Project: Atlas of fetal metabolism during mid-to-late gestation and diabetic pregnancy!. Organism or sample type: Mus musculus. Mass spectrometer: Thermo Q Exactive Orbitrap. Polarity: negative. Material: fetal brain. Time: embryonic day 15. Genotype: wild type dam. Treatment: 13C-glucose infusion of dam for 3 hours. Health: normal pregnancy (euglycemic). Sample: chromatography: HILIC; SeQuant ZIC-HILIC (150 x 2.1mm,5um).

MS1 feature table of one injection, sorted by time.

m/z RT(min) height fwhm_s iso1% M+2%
128.0088 5.88 2.6e4 22 - -
205.0815 5.88 2.6e4 25 - -
406.9010 5.88 2.5e4 25 - -
174.9534 5.88 2.3e4 44 - -
313.0037 5.88 2.3e4 41 - -
323.0718 5.88 2.2e4 12 - -
342.1332 5.88 2.2e4 12 - -
201.0868 5.88 2.1e4 12 - -
197.9566 5.88 1.8e4 107 - -
110.0233 5.88 1.8e4 69 - -
308.0120 5.88 1.8e4 16 - -
234.0610 5.88 1.7e4 16 - -
257.9239 5.88 1.5e4 29 - -
170.9956 5.93 2.3e5 41 - -
252.1081 5.93 1.2e5 22 - -
182.9876 5.93 1.1e5 19 - -
166.0167 5.93 1.1e5 22 - -
117.0647 5.93 1.0e5 28 - -
354.0821 5.93 9.6e4 19 - -
236.0039 5.93 8.3e4 35 - -
182.9561 5.93 7.9e4 94 - -
229.0472 5.93 6.9e4 19 - -
272.0605 5.93 6.2e4 19 - -
277.0856 5.93 5.6e4 19 - -
594.2087 5.93 5.5e4 13 - -
216.0865 5.93 4.5e4 28 - -
473.1195 5.93 4.5e4 16 - -
180.0589 5.93 4.4e4 13 - -
312.1193 5.93 3.9e4 13 - -
235.9527 5.93 3.9e4 25 - -
180.1290 5.93 3.8e4 19 - -
163.0387 5.93 3.6e4 19 - -
317.1107 5.93 3.5e4 16 - -
118.0680 5.93 3.5e4 25 - -
292.0467 5.93 3.5e4 25 - -
115.0516 5.93 3.0e4 22 - -
184.9530 5.93 2.7e4 56 - -
362.9684 5.93 2.6e4 25 - -
162.0394 5.93 2.5e4 34 - -
347.0248 5.93 2.3e4 35 - -
371.1083 5.93 2.3e4 19 - -
411.0883 5.93 2.1e4 19 - -
343.0625 5.93 2.1e4 35 - -
302.0350 5.93 1.9e4 25 - -
118.0213 5.93 1.9e4 38 - -
324.0564 5.93 1.8e4 47 - -
200.0021 5.93 1.6e4 66 - -
230.9854 5.93 1.5e4 69 - -
112.0107 5.93 1.5e4 32 - -
334.9906 5.99 2.4e5 16 12 -
372.0925 5.99 1.9e5 19 15 -
239.0028 5.99 1.6e5 44 - -
316.9799 5.99 1.4e5 16 - -
132.0288 5.99 1.4e5 32 - -
182.9357 5.99 1.2e5 37 - -
282.0836 5.99 9.3e4 25 - -
242.0401 5.99 8.0e4 22 - -
167.0118 5.99 7.6e4 19 - -
405.1034 5.99 7.3e4 16 - -
399.0954 5.99 6.9e4 19 - -
333.9942 5.99 6.7e4 16 - -
413.1353 5.99 6.0e4 22 - -
252.0652 5.99 5.4e4 28 - -
114.0583 5.99 5.4e4 28 - -
369.0976 5.99 4.8e4 19 - -
218.0214 5.99 4.6e4 22 - -
238.0063 5.99 4.5e4 44 - -
315.9836 5.99 4.1e4 16 - -
184.9319 5.99 3.8e4 56 - -
333.0114 5.99 3.2e4 19 - -
223.0715 5.99 2.9e4 16 - -
378.1031 5.99 2.5e4 22 - -
217.1182 5.99 2.5e4 13 - -
339.0928 5.99 2.4e4 13 - -
137.9852 5.99 2.0e4 50 - -
377.1554 5.99 1.8e4 28 - -
114.0619 5.99 1.7e4 19 - -
80.0103 5.99 1.6e4 53 - -
295.0833 6.04 2.1e5 31 14 -
211.0383 6.04 1.1e5 22 - -
159.0761 6.04 8.3e4 22 - -
114.0590 6.04 6.8e4 22 - -
273.0279 6.04 6.6e4 19 - -
294.0872 6.04 5.4e4 25 - -
182.9966 6.04 4.9e4 113 - -
114.0693 6.04 4.6e4 22 - -
331.0696 6.04 3.6e4 22 - -
190.0706 6.04 2.7e4 16 - -
132.0652 6.04 2.5e4 22 - -
144.0652 6.04 2.5e4 75 - -
330.0661 6.04 2.5e4 19 - -
290.0874 6.04 2.1e4 16 - -
314.0178 6.04 2.0e4 16 - -
244.1182 6.04 1.9e4 44 - -
287.0976 6.04 1.8e4 19 - -
191.0502 6.04 1.7e4 13 - -
220.0816 6.09 1.0e5 25 18 -
159.0397 6.09 6.8e4 19 - -
356.0647 6.09 4.8e4 16 - -
338.0027 6.09 4.3e4 16 - -
175.0713 6.09 4.0e4 22 - -
141.0655 6.09 3.2e4 25 - -
175.0236 6.09 2.5e4 22 - -
129.0373 6.09 2.3e4 53 - -
156.0766 6.09 2.1e4 19 - -
341.1707 6.14 2.4e5 19 18 -
236.0766 6.14 1.4e5 22 - -
245.1134 6.14 1.2e5 22 - -
135.0445 6.14 1.0e5 22 - -
362.1019 6.14 8.8e4 19 - -
363.1527 6.14 6.0e4 19 - -
290.0608 6.14 4.6e4 21 - -
339.1913 6.14 4.1e4 15 - -
502.2755 6.14 3.9e4 12 - -
160.0601 6.14 3.8e4 22 - -
238.0496 6.14 3.1e4 31 - -
135.0062 6.14 2.7e4 25 - -
361.1243 6.14 2.7e4 31 - -
174.0760 6.14 1.9e4 50 - -
207.0331 6.14 1.8e4 28 - -
355.0509 6.20 1.3e5 25 - -
325.0402 6.20 1.2e5 34 - -
115.0021 6.20 1.0e5 15 - -
365.1191 6.20 9.6e4 15 - -
347.1087 6.20 7.9e4 15 - -
347.0574 6.20 5.0e4 18 - -
120.0652 6.20 3.8e4 25 - -
291.0647 6.20 3.2e4 21 - -
94.9914 6.20 3.1e4 59 - -
193.0343 6.20 2.7e4 22 - -
74.9924 6.20 1.7e4 69 - -
122.0314 6.20 1.5e4 28 - -
158.1173 6.25 1.9e5 21 12 -
135.0711 6.25 1.6e5 22 - -
73.0281 6.25 1.5e5 28 - -
99.0437 6.25 1.4e5 21 - -
141.0154 6.25 1.0e5 25 - -
262.1290 6.25 8.6e4 18 - -
160.0965 6.25 8.1e4 21 - -
185.0055 6.25 8.1e4 25 - -
203.1027 6.25 7.8e4 21 - -
327.1586 6.25 7.2e4 25 - -
195.0739 6.25 4.6e4 18 - -
405.0945 6.25 4.0e4 15 - -
135.0388 6.25 4.0e4 15 - -
225.0370 6.25 3.5e4 15 - -
381.2232 6.25 3.2e4 15 - -
206.1021 6.25 3.2e4 18 - -
201.1234 6.25 2.9e4 18 - -
334.1972 6.25 2.7e4 15 - -
161.0555 6.25 2.4e4 12 - -
544.3071 6.25 2.3e4 12 - -
307.0299 6.25 1.9e4 12 - -
97.0256 6.25 1.6e4 12 - -
309.0456 6.30 2.2e5 25 13 -
137.0327 6.30 1.7e5 25 - -
326.0719 6.30 1.2e5 25 15 -
182.8977 6.30 1.2e5 88 - -
345.1028 6.30 1.0e5 15 - -
173.0809 6.30 5.9e4 25 - -
178.1073 6.30 4.9e4 18 - -
184.8936 6.30 4.1e4 97 - -
204.0868 6.30 3.9e4 21 - -
94.9547 6.30 3.4e4 82 - -
307.0471 6.30 2.6e4 12 - -
345.0664 6.30 2.5e4 15 - -
224.9981 6.30 2.4e4 18 - -
168.0169 6.30 2.3e4 12 - -
304.1006 6.30 2.2e4 21 - -
94.9823 6.30 1.9e4 56 - -
336.9883 6.30 1.9e4 31 - -
219.0114 6.30 1.7e4 12 - -
152.0703 6.30 1.5e4 63 - -
134.9866 6.35 2.2e5 21 - -
135.0454 6.35 2.1e5 18 - -
278.0557 6.35 1.4e5 18 - -
271.0666 6.35 1.3e5 18 - -
135.0130 6.35 9.8e4 15 - -
335.0500 6.35 8.2e4 18 - -
197.0210 6.35 7.5e4 22 - -
296.1343 6.35 5.9e4 18 - -
293.0484 6.35 5.0e4 18 - -
437.0689 6.35 4.5e4 18 - -
353.0888 6.35 4.4e4 18 - -
157.0104 6.35 4.3e4 22 - -
315.0923 6.35 4.0e4 15 - -
267.0246 6.35 3.5e4 12 - -
455.0793 6.35 2.0e4 15 - -
284.1245 6.35 1.9e4 25 - -
234.0610 6.35 1.8e4 15 - -
222.1327 6.35 1.8e4 15 - -
308.9943 6.40 1.9e5 44 - -
135.0692 6.40 1.8e5 18 - -
183.0299 6.40 1.2e5 28 - -
182.9902 6.40 1.0e5 37 - -
142.9158 6.40 9.0e4 19 - -
227.1026 6.40 5.9e4 85 - -
298.0228 6.40 5.6e4 31 - -
323.0782 6.40 4.4e4 18 - -
309.0625 6.40 3.6e4 16 - -
184.9869 6.40 3.6e4 40 - -
301.0420 6.40 3.3e4 63 - -
94.9892 6.40 3.3e4 66 - -
331.0524 6.40 3.2e4 18 - -
293.0691 6.40 3.0e4 22 - -
413.0702 6.40 2.4e4 12 - -
346.1167 6.40 2.4e4 18 - -
357.0312 6.40 2.4e4 16 - -
78.9174 6.45 1.7e5 31 - -
205.0366 6.45 1.4e5 22 - -
307.0663 6.45 1.3e5 28 - -
140.9178 6.45 8.9e4 19 - -
252.9347 6.45 7.6e4 25 - -
254.9325 6.45 7.2e4 28 - -
216.9531 6.45 4.6e4 16 - -
377.0576 6.45 4.0e4 22 - -
214.9549 6.45 3.9e4 13 - -
335.0413 6.45 3.6e4 25 - -
333.0680 6.45 3.6e4 13 - -
178.0708 6.45 2.5e4 18 - -
196.0734 6.50 2.6e5 16 - -
80.9154 6.50 1.9e5 31 - -
359.0471 6.50 1.3e5 22 - -
215.0317 6.50 1.2e5 25 - -
159.5411 6.50 1.1e5 22 - -
146.0808 6.50 1.0e5 25 - -
411.0812 6.50 9.6e4 22 - -
198.0705 6.50 8.9e4 16 - -
96.9787 6.50 6.0e4 19 - -
192.9872 6.50 6.0e4 16 - -
357.0666 6.50 5.5e4 44 - -
282.1188 6.50 5.1e4 28 - -
272.0538 6.50 5.1e4 22 - -
419.0900 6.50 4.5e4 19 - -
134.8635 6.50 4.2e4 35 - -
248.9444 6.50 3.7e4 13 - -
246.9465 6.50 3.6e4 13 - -
224.0118 6.50 3.1e4 19 - -
260.9795 6.50 2.9e4 13 - -
95.0043 6.50 2.6e4 22 - -
211.0825 6.50 2.2e4 16 - -
252.0539 6.50 2.0e4 22 - -
256.0586 6.50 1.9e4 13 - -
366.0665 6.50 1.7e4 22 - -
92.9266 6.56 1.2e5 19 - -
164.8348 6.56 1.1e5 13 - -
312.9076 6.56 8.6e4 19 - -
330.9180 6.56 8.2e4 16 - -
342.0732 6.56 7.1e4 19 - -
269.9613 6.56 7.1e4 25 - -
201.8008 6.56 6.9e4 19 - -
271.9592 6.56 6.4e4 28 - -
255.8214 6.56 6.1e4 13 - -
257.8183 6.56 5.7e4 13 - -
224.9394 6.56 4.8e4 19 - -
217.0289 6.56 4.6e4 19 - -
330.0599 6.56 4.5e4 19 - -
270.9278 6.56 4.1e4 19 - -
226.9375 6.56 4.1e4 19 - -
268.9296 6.56 3.7e4 16 - -
218.9400 6.56 3.6e4 16 - -
191.0660 6.56 3.4e4 22 - -
330.8604 6.56 3.0e4 16 - -
258.9816 6.56 2.9e4 13 - -
170.8321 6.56 2.8e4 13 - -
130.9559 6.56 2.4e4 13 - -
220.9366 6.56 2.2e4 13 - -
218.0420 6.56 1.8e4 16 - -
254.8813 6.61 1.8e5 25 - -
252.8833 6.61 1.6e5 25 - -
347.1020 6.61 1.0e5 22 - -
94.9236 6.61 8.2e4 19 - -
132.8664 6.61 7.5e4 28 - -
214.9954 6.61 7.3e4 29 - -
180.9899 6.61 5.9e4 22 - -
96.9934 6.61 5.5e4 19 - -
239.1141 6.61 3.6e4 16 - -
74.9605 6.61 2.6e4 13 - -
253.8827 6.61 1.9e4 13 - -
572.0784 6.66 1.2e5 19 - -
364.9838 6.66 8.0e4 29 - -
325.0937 6.66 6.1e4 22 - -
305.0442 6.66 4.2e4 41 - -
304.0151 6.66 3.9e4 16 - -
337.0405 6.66 3.7e4 35 - -
306.0120 6.66 3.3e4 16 - -
285.5358 6.66 2.8e4 16 - -
290.0875 6.71 1.9e5 22 - -
294.9926 6.71 1.7e5 38 - -
118.0632 6.71 1.5e5 9 - -
299.9919 6.71 1.3e5 19 - -
326.0638 6.71 1.3e5 19 - -
372.9697 6.71 1.1e5 25 - -
346.0067 6.71 9.2e4 19 - -
260.9973 6.71 8.2e4 19 - -
262.9952 6.71 8.1e4 16 - -
423.9841 6.71 8.0e4 16 - -
139.9831 6.71 7.2e4 28 - -
390.9803 6.71 6.9e4 25 - -
227.0333 6.71 6.6e4 35 - -
418.1112 6.71 6.0e4 19 - -
348.0862 6.71 5.5e4 19 - -
301.9889 6.71 5.3e4 16 - -
295.0544 6.71 4.7e4 12 - -
132.0652 6.71 4.7e4 25 - -
293.9963 6.71 4.7e4 32 - -
221.0515 6.71 4.3e4 19 - -
381.0834 6.71 4.2e4 16 - -
196.0639 6.71 4.2e4 25 - -
285.0448 6.71 4.2e4 16 - -
379.0148 6.71 3.9e4 13 - -
211.9303 6.71 3.9e4 22 - -
290.9902 6.71 3.8e4 19 - -
269.0140 6.71 3.8e4 28 - -
72.9916 6.71 3.3e4 38 - -
336.8978 6.71 3.2e4 25 - -
370.0140 6.71 3.2e4 13 - -
332.0744 6.71 2.8e4 16 - -
371.9735 6.71 2.3e4 25 - -
118.0158 6.77 2.2e5 16 - -
223.0676 6.77 2.2e5 16 - -
170.9956 6.77 2.1e5 28 - -
286.9113 6.77 2.0e5 25 - -
381.0302 6.77 1.8e5 28 17 -
178.0054 6.77 1.6e5 12 - -
185.0112 6.77 1.5e5 19 - -
300.0012 6.77 1.3e5 16 - -
256.0489 6.77 1.3e5 31 - -
321.0483 6.77 1.3e5 19 22 -
118.0644 6.77 1.2e5 19 - -
209.9331 6.77 1.2e5 22 - -
244.0222 6.77 1.0e5 22 - -
187.0906 6.77 1.0e5 22 - -
225.0644 6.77 9.7e4 16 - -
288.9083 6.77 8.1e4 22 - -
220.0573 6.77 7.8e4 16 - -
311.1080 6.77 7.4e4 19 - -
317.0488 6.77 7.3e4 12 - -
262.0735 6.77 7.2e4 16 - -
263.0879 6.77 6.9e4 19 - -
232.9237 6.77 6.5e4 22 - -
206.0483 6.77 6.4e4 19 - -
344.0743 6.77 6.3e4 16 - -
176.0553 6.77 5.9e4 19 - -
382.9946 6.77 5.8e4 19 - -
140.0315 6.77 5.6e4 12 - -
363.0216 6.77 5.4e4 19 - -
245.0063 6.77 5.2e4 35 - -
344.1089 6.77 5.1e4 13 - -
118.0321 6.77 5.0e4 16 - -
154.0262 6.77 4.8e4 12 - -
190.9499 6.77 4.6e4 35 - -
222.0238 6.77 4.4e4 16 - -
246.0191 6.77 3.9e4 19 - -
134.8932 6.77 3.8e4 32 - -
174.0072 6.77 3.7e4 12 - -
191.0276 6.77 3.2e4 22 - -
387.0964 6.77 3.2e4 16 - -
171.0763 6.77 3.2e4 28 - -
288.9922 6.77 2.9e4 25 - -
287.9108 6.77 2.9e4 19 - -
373.0978 6.77 2.9e4 12 - -
212.9274 6.77 2.7e4 19 - -
264.0152 6.77 2.5e4 13 - -
300.1291 6.82 2.4e5 19 22 -
193.0122 6.82 2.1e5 16 - -
391.1083 6.82 2.1e5 16 - -
194.9771 6.82 2.1e5 13 - -
72.0077 6.82 2.0e5 22 - -
395.0113 6.82 1.9e5 16 - -
74.0233 6.82 1.8e5 19 - -
146.0444 6.82 1.5e5 19 - -
369.0152 6.82 1.4e5 19 - -
195.0397 6.82 1.4e5 13 - -
276.0943 6.82 1.3e5 13 - -
247.0396 6.82 1.3e5 16 - -
298.0283 6.82 1.1e5 13 - -
158.0422 6.82 9.8e4 19 - -
195.0572 6.82 9.7e4 16 - -
270.0283 6.82 9.5e4 34 - -
318.0116 6.82 8.1e4 16 - -
195.0098 6.82 7.5e4 16 - -
226.9039 6.82 7.3e4 25 - -
274.1768 6.82 6.9e4 16 - -
119.0466 6.82 6.8e4 16 - -
376.0046 6.82 6.7e4 16 - -
245.0941 6.82 6.0e4 13 - -
339.0729 6.82 5.5e4 19 - -
195.0371 6.82 5.5e4 13 - -
134.0444 6.82 5.5e4 22 - -
319.0025 6.82 5.0e4 16 - -
394.0153 6.82 4.9e4 13 - -
300.1195 6.82 4.8e4 22 - -
247.0494 6.82 4.8e4 16 - -
306.1494 6.82 4.7e4 13 - -
321.0004 6.82 4.6e4 16 - -
482.1156 6.82 4.0e4 16 - -
313.0032 6.82 3.9e4 35 - -
229.0825 6.82 3.9e4 25 - -
331.0709 6.82 3.6e4 19 - -
